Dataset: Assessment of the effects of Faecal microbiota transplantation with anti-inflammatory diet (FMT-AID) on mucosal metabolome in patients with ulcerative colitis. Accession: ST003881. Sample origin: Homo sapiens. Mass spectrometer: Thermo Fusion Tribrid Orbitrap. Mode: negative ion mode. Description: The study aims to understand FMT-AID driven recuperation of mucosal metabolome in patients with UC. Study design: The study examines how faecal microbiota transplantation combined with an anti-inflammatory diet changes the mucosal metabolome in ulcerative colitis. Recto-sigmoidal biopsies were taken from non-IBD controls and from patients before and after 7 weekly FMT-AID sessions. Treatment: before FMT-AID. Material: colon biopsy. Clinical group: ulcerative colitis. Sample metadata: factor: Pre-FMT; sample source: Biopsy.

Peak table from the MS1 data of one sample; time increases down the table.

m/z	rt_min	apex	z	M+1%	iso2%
626.243	4.68	4.9e4	-	-	-
414.272	4.68	2.7e4	-	-	-
519.083	4.68	2.2e4	-	-	-
497.102	4.71	1.1e5	1	18	10
287.088	4.71	6.2e4	-	-	-
201.124	4.71	4.1e4	-	-	-
440.288	4.71	3.2e4	-	-	-
241.083	4.71	3.1e4	-	-	-
436.172	4.71	2.4e4	-	-	-
316.898	4.71	2.0e4	-	-	-
293.114	4.71	1.9e4	-	-	-
114.056	4.71	1.7e4	-	-	-
318.895	4.71	1.6e4	-	-	-
501.232	4.71	1.5e4	-	-	-
187.108	4.74	7.3e4	-	-	-
190.018	4.74	5.5e4	-	-	-
447.192	4.74	5.1e4	-	-	-
489.231	4.74	4.3e4	-	-	-
142.914	4.74	3.7e4	-	-	-
369.130	4.74	2.5e4	-	-	-
328.045	4.74	2.1e4	-	-	-
447.210	4.74	1.7e4	-	-	-
326.124	4.74	1.4e4	-	-	-
255.096	4.74	1.3e4	-	-	-
148.061	4.76	2.5e5	-	-	-
262.039	4.76	3.0e4	-	-	-
392.157	4.76	1.4e4	-	-	-
105.019	4.76	1.2e4	-	-	-
809.380	4.79	7.6e4	1	39	-
186.903	4.79	4.8e4	-	-	-
120.066	4.79	3.9e4	-	-	-
112.040	4.79	2.2e4	-	-	-
178.880	4.79	1.7e4	-	-	-
194.067	4.82	4.7e4	-	-	-
231.135	4.82	2.8e4	-	-	-
179.056	4.82	2.5e4	-	-	-
102.020	4.82	2.2e4	-	-	-
279.135	4.82	2.0e4	-	-	-
91.005	4.82	1.8e4	-	-	-
278.828	4.82	1.8e4	-	-	-
157.872	4.82	1.6e4	-	-	-
225.088	4.85	1.3e5	-	-	-
474.214	4.85	3.1e4	-	-	-
595.142	4.88	1.8e5	1	21	-
207.051	4.88	3.4e4	-	-	-
88.004	4.88	3.4e4	-	-	-
176.875	4.88	2.1e4	-	-	-
221.093	4.88	1.6e4	-	-	-
360.071	4.88	1.5e4	-	-	-
309.109	4.91	1.5e5	-	-	-
531.315	4.91	1.0e5	1	26	-
117.055	4.91	8.7e4	-	-	-
259.130	4.91	6.2e4	-	-	-
267.073	4.91	5.5e4	-	-	-
334.141	4.91	2.7e4	-	-	-
663.129	4.91	1.7e4	-	-	-
100.004	4.91	1.6e4	-	-	-
187.061	4.91	1.4e4	-	-	-
695.822	4.94	3.6e4	-	-	-
300.182	4.94	3.3e4	-	-	-
481.107	4.94	2.4e4	-	-	-
321.049	4.94	2.1e4	-	-	-
170.046	4.94	1.2e4	-	-	-
236.079	4.97	1.5e5	-	-	-
513.341	4.97	5.7e4	-	-	-
244.028	4.97	5.1e4	-	-	-
245.114	4.97	4.7e4	-	-	-
345.178	4.97	4.7e4	-	-	-
598.357	4.97	4.3e4	-	-	-
195.811	4.97	3.0e4	-	-	-
227.104	4.97	2.7e4	-	-	-
536.211	4.97	1.7e4	-	-	-
611.137	5.00	7.1e4	1	22	-
506.201	5.00	5.6e4	-	-	-
366.022	5.00	1.6e4	-	-	-
126.020	5.00	1.5e4	-	-	-
404.015	5.02	5.5e4	-	-	-
400.003	5.02	4.5e4	-	-	-
449.179	5.02	4.3e4	-	-	-
277.119	5.02	3.5e4	-	-	-
473.237	5.02	3.0e4	-	-	-
156.067	5.02	2.5e4	-	-	-
530.273	5.02	1.8e4	-	-	-
286.091	5.05	1.4e5	-	-	-
281.099	5.05	9.2e4	-	-	-
318.028	5.05	8.1e4	-	-	-
564.206	5.05	5.4e4	-	-	-
88.040	5.05	2.6e4	-	-	-
440.263	5.05	1.9e4	-	-	-
469.242	5.05	1.3e4	-	-	-
145.087	5.05	1.3e4	-	-	-
387.225	5.08	5.0e4	-	-	-
297.059	5.08	1.7e4	-	-	-
234.063	5.11	1.4e5	-	-	-
227.140	5.11	8.8e4	1	13	-
204.124	5.11	5.3e4	-	-	-
625.368	5.11	2.7e4	-	-	-
101.941	5.11	2.5e4	-	-	-
479.190	5.11	2.4e4	-	-	-
556.383	5.11	1.9e4	-	-	-
602.352	5.11	1.3e4	-	-	-
344.040	5.14	1.7e5	1	13	-
257.819	5.14	4.8e4	-	-	-
195.811	5.14	3.9e4	-	-	-
194.046	5.14	1.3e4	-	-	-
657.322	5.17	3.3e4	-	-	-
422.169	5.17	2.3e4	-	-	-
205.840	5.17	1.6e4	-	-	-
259.816	5.17	1.5e4	-	-	-
465.560	5.17	1.3e4	-	-	-
727.401	5.20	5.1e4	1	33	50
465.583	5.20	1.4e4	-	-	-
309.870	5.20	1.2e4	-	-	-
251.104	5.23	7.5e4	-	-	-
483.219	5.23	5.8e4	-	-	-
449.589	5.23	3.2e4	-	-	-
786.413	5.23	3.0e4	-	-	-
288.157	5.23	2.7e4	-	-	-
451.208	5.23	2.5e4	-	-	-
779.360	5.23	2.3e4	-	-	-
392.158	5.23	1.5e4	-	-	-
222.950	5.23	1.3e4	-	-	-
189.077	5.26	4.6e4	-	-	-
640.103	5.26	4.0e4	1	26	-
456.193	5.26	2.4e4	-	-	-
278.115	5.26	1.9e4	-	-	-
322.141	5.26	1.4e4	-	-	-
281.041	5.28	3.5e4	-	-	-
197.058	5.28	2.8e4	-	-	-
449.097	5.28	2.6e4	-	-	-
619.249	5.28	2.6e4	-	-	-
352.854	5.28	2.5e4	-	-	-
154.051	5.28	2.0e4	-	-	-
291.865	5.28	1.2e4	-	-	-
123.009	5.31	5.5e4	-	-	-
335.136	5.31	4.0e4	-	-	-
744.427	5.31	3.0e4	1	45	-
361.156	5.31	2.4e4	-	-	-
373.173	5.31	1.7e4	-	-	-
317.830	5.31	1.3e4	-	-	-
365.147	5.31	1.3e4	-	-	-
596.127	5.31	1.3e4	-	-	-
345.178	5.34	5.1e4	-	-	-
337.044	5.34	5.0e4	-	-	-
346.162	5.34	4.6e4	-	-	-
255.822	5.34	4.5e4	-	-	-
215.868	5.34	3.3e4	-	-	-
207.837	5.34	1.6e4	-	-	-
165.894	5.34	1.4e4	-	-	-
557.199	5.34	1.4e4	-	-	-
155.865	5.34	1.3e4	-	-	-
315.168	5.34	1.3e4	-	-	-
221.093	5.37	1.0e5	1	12	-
324.037	5.37	1.6e4	-	-	-
645.286	5.37	1.5e4	-	-	-
222.950	5.37	1.3e4	-	-	-
485.564	5.37	1.3e4	-	-	-
176.039	5.40	9.8e4	-	-	-
261.978	5.40	5.5e4	-	-	-
247.014	5.40	2.8e4	-	-	-
403.184	5.40	1.4e4	-	-	-
598.333	5.40	1.4e4	-	-	-
199.978	5.43	2.4e5	-	-	-
202.033	5.43	1.2e5	-	-	-
245.114	5.43	4.4e4	-	-	-
175.014	5.43	4.1e4	-	-	-
316.152	5.43	3.9e4	-	-	-
229.156	5.43	3.7e4	-	-	-
200.978	5.43	2.8e4	-	-	-
143.052	5.43	2.3e4	-	-	-
238.913	5.43	1.4e4	-	-	-
115.040	5.46	5.9e4	-	-	-
612.349	5.46	5.8e4	1	27	-
406.195	5.46	3.3e4	-	-	-
235.109	5.46	2.9e4	-	-	-
343.199	5.46	2.2e4	-	-	-
339.058	5.49	1.2e5	-	-	-
167.032	5.49	9.8e4	-	-	-
393.178	5.49	6.3e4	-	-	-
394.011	5.49	5.4e4	-	-	-
348.005	5.49	5.0e4	-	-	-
333.041	5.49	4.2e4	-	-	-
261.041	5.49	3.8e4	-	-	-
429.155	5.49	3.7e4	-	-	-
349.013	5.49	3.2e4	-	-	-
329.029	5.49	2.9e4	-	-	-
351.014	5.49	2.6e4	-	-	-
379.176	5.49	2.5e4	-	-	-
407.045	5.49	2.3e4	-	-	-
461.999	5.49	2.2e4	-	-	-
287.044	5.49	2.1e4	-	-	-
443.994	5.49	2.0e4	-	-	-
317.063	5.49	1.8e4	-	-	-
674.083	5.49	1.5e4	-	-	-
214.049	5.49	1.4e4	-	-	-
450.089	5.52	3.9e4	-	-	-
583.361	5.52	3.5e4	-	-	-
272.162	5.52	2.4e4	-	-	-
265.120	5.52	1.8e4	-	-	-
535.038	5.52	1.4e4	-	-	-
464.216	5.55	1.5e5	1	19	-
326.047	5.55	9.8e4	-	-	-
602.280	5.55	5.3e4	-	-	-
532.203	5.55	2.1e4	-	-	-
295.128	5.55	1.8e4	-	-	-
304.050	5.55	1.8e4	-	-	-
112.004	5.55	1.6e4	-	-	-
190.888	5.55	1.4e4	-	-	-
673.080	5.57	5.4e4	-	-	-
513.341	5.57	4.0e4	-	-	-
468.320	5.57	2.7e4	-	-	-
513.269	5.57	1.3e4	-	-	-
142.925	5.57	1.3e4	-	-	-
291.135	5.60	2.0e5	-	-	-
227.140	5.60	9.7e4	1	13	-
732.289	5.60	5.2e4	-	-	-
541.300	5.60	4.9e4	-	-	-
277.065	5.60	4.3e4	-	-	-
572.269	5.60	2.7e4	-	-	-
399.237	5.60	2.6e4	-	-	-
142.996	5.60	1.8e4	-	-	-
328.188	5.60	1.7e4	-	-	-
155.866	5.60	1.6e4	-	-	-
565.264	5.60	1.6e4	-	-	-
546.201	5.60	1.6e4	-	-	-
497.190	5.63	8.5e4	1	25	-
400.198	5.63	5.2e4	-	-	-
330.167	5.63	2.8e4	-	-	-
393.142	5.63	2.7e4	-	-	-
293.115	5.63	2.6e4	-	-	-
75.009	5.63	2.3e4	-	-	-
293.151	5.63	1.4e4	-	-	-
633.088	5.63	1.4e4	-	-	-
257.984	5.66	7.9e4	-	-	-
699.381	5.66	5.8e4	1	29	-
230.965	5.66	5.6e4	-	-	-
366.131	5.66	3.1e4	-	-	-
153.869	5.66	2.7e4	-	-	-
144.103	5.66	2.2e4	-	-	-
227.104	5.69	1.3e5	-	-	-
302.136	5.69	1.0e5	-	-	-
190.051	5.69	6.9e4	-	-	-
279.099	5.69	5.5e4	-	-	-
259.076	5.69	2.9e4	-	-	-
360.142	5.69	2.1e4	-	-	-
374.157	5.69	1.8e4	-	-	-
387.189	5.69	1.6e4	-	-	-
442.231	5.69	1.2e4	-	-	-
342.088	5.72	4.9e4	-	-	-
426.023	5.72	3.9e4	-	-	-
249.038	5.72	3.2e4	-	-	-
127.040	5.72	3.0e4	-	-	-
101.061	5.72	1.8e4	-	-	-
188.093	5.72	1.6e4	-	-	-
229.156	5.75	5.6e4	-	-	-
251.114	5.75	2.9e4	-	-	-
261.125	5.75	1.9e4	-	-	-
388.173	5.75	1.9e4	-	-	-
529.263	5.75	1.8e4	-	-	-
163.040	5.75	1.3e4	-	-	-
428.288	5.78	1.0e5	1	23	-
242.086	5.78	6.7e4	-	-	-
99.045	5.78	1.6e4	-	-	-
286.039	5.78	1.2e4	-	-	-
197.808	5.80	5.9e4	-	-	-
219.051	5.80	5.8e4	-	-	-
255.822	5.80	5.1e4	-	-	-
195.811	5.80	4.7e4	-	-	-
518.211	5.80	3.3e4	-	-	-
199.805	5.80	2.9e4	-	-	-
376.067	5.80	2.6e4	-	-	-
500.178	5.80	2.4e4	-	-	-
207.837	5.80	2.3e4	-	-	-
205.840	5.80	2.1e4	-	-	-
314.173	5.80	1.8e4	-	-	-
259.816	5.80	1.8e4	-	-	-
461.190	5.80	1.7e4	-	-	-
304.050	5.80	1.4e4	-	-	-
275.032	5.83	1.9e5	-	-	-
289.980	5.83	1.2e5	-	-	-
142.051	5.83	9.3e4	-	-	-
248.013	5.83	6.4e4	-	-	-
148.044	5.83	5.9e4	-	-	-
272.977	5.83	5.7e4	-	-	-
257.819	5.83	5.0e4	-	-	-
381.117	5.83	5.0e4	-	-	-
326.030	5.83	4.9e4	-	-	-
318.983	5.83	4.4e4	-	-	-
334.977	5.83	3.8e4	-	-	-
146.923	5.83	3.2e4	-	-	-
284.162	5.83	3.1e4	-	-	-
308.954	5.83	2.9e4	-	-	-
320.012	5.83	2.6e4	-	-	-
192.030	5.83	2.3e4	-	-	-
250.010	5.83	2.0e4	-	-	-
310.004	5.83	1.6e4	-	-	-
329.973	5.83	1.5e4	-	-	-
394.017	5.83	1.5e4	-	-	-
288.032	5.83	1.5e4	-	-	-
431.179	5.83	1.5e4	-	-	-
135.902	5.86	3.4e4	-	-	-
191.054	5.86	3.1e4	-	-	-
457.586	5.86	3.0e4	2	34	-
871.503	5.86	2.3e4	-	-	-
586.285	5.86	2.0e4	-	-	-
568.263	5.86	1.8e4	-	-	-
476.559	5.86	1.7e4	-	-	-
598.700	5.86	1.5e4	-	-	-
549.088	5.89	2.1e5	1	18	-
259.130	5.89	1.5e5	-	-	-
291.099	5.89	3.8e4	-	-	-
584.379	5.89	3.6e4	-	-	-
336.121	5.89	3.1e4	-	-	-
257.914	5.89	2.5e4	-	-	-
544.274	5.89	2.0e4	-	-	-
220.062	5.89	1.7e4	-	-	-
617.076	5.89	1.6e4	-	-	-
100.926	5.89	1.4e4	-	-	-
508.206	5.92	3.9e4	-	-	-
253.047	5.92	2.4e4	-	-	-
116.072	5.92	1.9e4	-	-	-
222.950	5.92	1.8e4	-	-	-
561.268	5.92	1.3e4	-	-	-
158.082	5.95	1.6e5	-	-	-
577.264	5.95	2.2e4	-	-	-
438.577	5.95	2.1e4	-	-	-
213.880	5.95	2.1e4	-	-	-
743.266	5.95	2.0e4	-	-	-
328.188	5.95	1.6e4	-	-	-
143.935	5.95	1.4e4	-	-	-
380.147	5.95	1.4e4	-	-	-
160.040	5.98	9.0e4	-	-	-
190.051	5.98	6.6e4	-	-	-
204.030	5.98	6.2e4	-	-	-
470.046	5.98	6.1e4	-	-	-
171.947	5.98	3.7e4	-	-	-
143.933	5.98	2.7e4	-	-	-
684.305	5.98	2.4e4	-	-	-
267.848	5.98	2.3e4	-	-	-
508.118	5.98	1.4e4	-	-	-
606.076	6.01	2.0e5	1	19	-
681.286	6.01	3.4e4	1	35	-
320.052	6.01	2.5e4	-	-	-
221.843	6.01	2.5e4	-	-	-
231.871	6.01	2.5e4	-	-	-
656.364	6.01	2.0e4	-	-	-
436.185	6.01	1.9e4	-	-	-
240.903	6.01	1.7e4	-	-	-
260.104	6.01	1.5e4	-	-	-
545.259	6.01	1.5e4	-	-	-
164.895	6.01	1.3e4	-	-	-
438.075	6.04	6.6e4	-	-	-
648.301	6.04	4.3e4	-	-	-
119.907	6.04	4.1e4	-	-	-
279.099	6.04	4.0e4	-	-	-
219.846	6.04	3.8e4	-	-	-
197.902	6.04	3.3e4	-	-	-
177.903	6.04	3.1e4	-	-	-
583.272	6.04	2.9e4	-	-	-
261.088	6.04	2.8e4	-	-	-
350.136	6.04	2.7e4	-	-	-
612.122	6.04	2.1e4	-	-	-
317.831	6.04	1.7e4	-	-	-
470.263	6.04	1.6e4	-	-	-
357.215	6.04	1.5e4	-	-	-
121.904	6.04	1.5e4	-	-	-
466.053	6.04	1.3e4	-	-	-
137.899	6.04	1.2e4	-	-	-
588.111	6.06	2.1e5	1	20	-
342.168	6.06	2.0e4	-	-	-
446.073	6.06	1.9e4	-	-	-
701.422	6.06	1.7e4	-	-	-
664.296	6.06	1.7e4	-	-	-
484.204	6.06	1.6e4	-	-	-
324.193	6.06	1.3e4	-	-	-
420.842	6.06	1.3e4	-	-	-
410.158	6.09	2.2e5	1	18	-
416.216	6.09	2.0e5	1	18	-
375.879	6.09	2.0e4	-	-	-
787.885	6.09	1.7e4	2	110	-
601.322	6.09	1.7e4	-	-	-
138.056	6.12	1.8e5	-	-	-
265.953	6.12	1.5e5	-	-	-
281.112	6.12	1.2e5	-	-	-
236.950	6.12	7.4e4	-	-	-
735.334	6.12	6.1e4	1	39	-
327.953	6.12	5.4e4	-	-	-
255.924	6.12	4.8e4	-	-	-
182.046	6.12	3.7e4	-	-	-
137.027	6.12	3.2e4	-	-	-
115.923	6.12	2.4e4	-	-	-
367.907	6.12	1.8e4	-	-	-
168.981	6.12	1.5e4	-	-	-
215.083	6.15	4.0e4	-	-	-
489.572	6.15	2.3e4	-	-	-
628.296	6.15	1.6e4	-	-	-
355.199	6.15	1.3e4	-	-	-
336.121	6.18	3.4e4	-	-	-
477.567	6.18	3.0e4	-	-	-
529.264	6.18	2.9e4	-	-	-
